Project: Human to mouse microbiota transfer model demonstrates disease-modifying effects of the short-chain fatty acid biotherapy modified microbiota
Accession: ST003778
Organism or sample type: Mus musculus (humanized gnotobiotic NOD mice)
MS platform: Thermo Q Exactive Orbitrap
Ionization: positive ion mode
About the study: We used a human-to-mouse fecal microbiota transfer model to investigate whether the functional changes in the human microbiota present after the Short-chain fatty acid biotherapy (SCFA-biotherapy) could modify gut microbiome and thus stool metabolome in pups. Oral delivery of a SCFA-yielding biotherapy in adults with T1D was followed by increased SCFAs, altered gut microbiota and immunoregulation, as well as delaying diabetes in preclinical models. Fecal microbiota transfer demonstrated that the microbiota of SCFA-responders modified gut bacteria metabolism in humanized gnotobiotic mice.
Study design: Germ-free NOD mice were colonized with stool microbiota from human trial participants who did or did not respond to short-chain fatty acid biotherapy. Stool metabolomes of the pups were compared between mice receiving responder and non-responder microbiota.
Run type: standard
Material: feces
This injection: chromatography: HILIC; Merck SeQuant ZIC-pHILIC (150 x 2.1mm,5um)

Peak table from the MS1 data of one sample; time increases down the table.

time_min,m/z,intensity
27.89,310.2011,3.3e5
27.91,235.0808,3.0e5
27.91,92.0426,2.7e5
27.91,200.1649,2.2e5
27.94,498.3202,5.4e5
27.96,302.5658,4.5e5
27.96,100.1091,3.4e5
27.97,340.0921,5.8e5
27.97,142.0865,2.5e5
27.99,680.4531,3.8e5
27.99,253.1795,2.8e5
28.00,162.9294,3.1e5
28.02,340.4171,4.2e5
28.02,165.0662,4.2e5
28.02,195.1023,4.0e5
28.02,214.1808,3.0e5
28.03,219.1749,3.1e5
28.05,139.0182,5.0e5
28.05,97.9915,5.0e5
28.05,170.1180,3.8e5
28.06,243.2070,3.2e5
28.06,224.1858,2.8e5
28.08,122.0602,4.7e5
28.08,462.3519,4.6e5
28.08,179.0640,2.7e5
28.11,461.8564,3.6e5
28.11,353.2067,3.4e5
28.11,128.0708,2.9e5
28.13,141.1142,2.5e5
28.13,194.1547,2.4e5
28.14,100.1090,3.0e5
28.14,288.0931,2.6e5
28.16,393.3126,4.1e5
28.16,190.1080,3.0e5
28.16,145.9860,2.0e5
28.17,95.0605,3.4e5
28.19,227.1525,5.5e5
28.22,340.8175,4.4e5
28.22,210.1855,3.6e5
28.23,404.2339,3.7e5
28.23,210.1495,3.7e5
28.25,435.3316,3.6e5
28.25,154.1229,2.6e5
28.25,142.0866,2.6e5
28.26,202.2169,3.0e5
28.26,241.1550,2.9e5
28.26,123.0405,2.4e5
28.28,370.2335,2.3e5
28.30,276.1840,2.1e5
28.31,254.1753,3.6e5
28.33,142.1229,2.8e5
28.33,271.2267,2.5e5
28.33,212.1290,2.5e5
28.33,193.1338,2.5e5
28.33,310.2009,2.4e5
28.33,209.1551,2.2e5
28.34,247.1799,2.9e5
28.34,304.2487,2.9e5
28.34,253.1798,2.9e5
28.36,226.1804,2.3e5
28.36,151.1123,1.7e5
28.37,453.2200,5.3e5
28.37,353.2067,3.2e5
28.37,139.0505,2.8e5
28.37,235.0811,2.4e5
28.37,201.2046,1.9e5
28.39,227.2188,3.3e5
28.39,310.2427,3.2e5
28.39,272.2597,3.1e5
28.39,160.0762,2.7e5
28.39,316.2856,1.7e5
28.40,227.1386,5.3e5
28.40,197.1292,3.4e5
28.40,208.1701,3.2e5
28.40,243.1703,2.2e5
28.40,111.0555,1.9e5
28.42,343.2949,4.8e5
28.42,89.0711,4.0e5
28.42,340.4235,3.7e5
28.43,340.7180,4.8e5
28.43,256.1549,3.2e5
28.43,227.1948,2.9e5
28.43,145.0974,2.2e5
28.43,159.1131,2.1e5
28.45,292.1903,2.3e5
28.45,193.0966,2.0e5
28.46,498.3417,4.0e5
28.46,399.2522,2.1e5
28.46,191.1648,1.8e5
28.48,164.0792,3.7e5
28.48,247.1797,2.4e5
28.48,362.7422,2.1e5
28.48,404.2357,1.6e5
28.50,118.0652,1.8e5
28.50,145.9858,1.8e5
28.50,198.1494,1.6e5
28.50,268.1912,1.5e5
28.50,181.0975,1.5e5
28.50,453.0902,1.5e5
28.51,619.4781,2.1e5
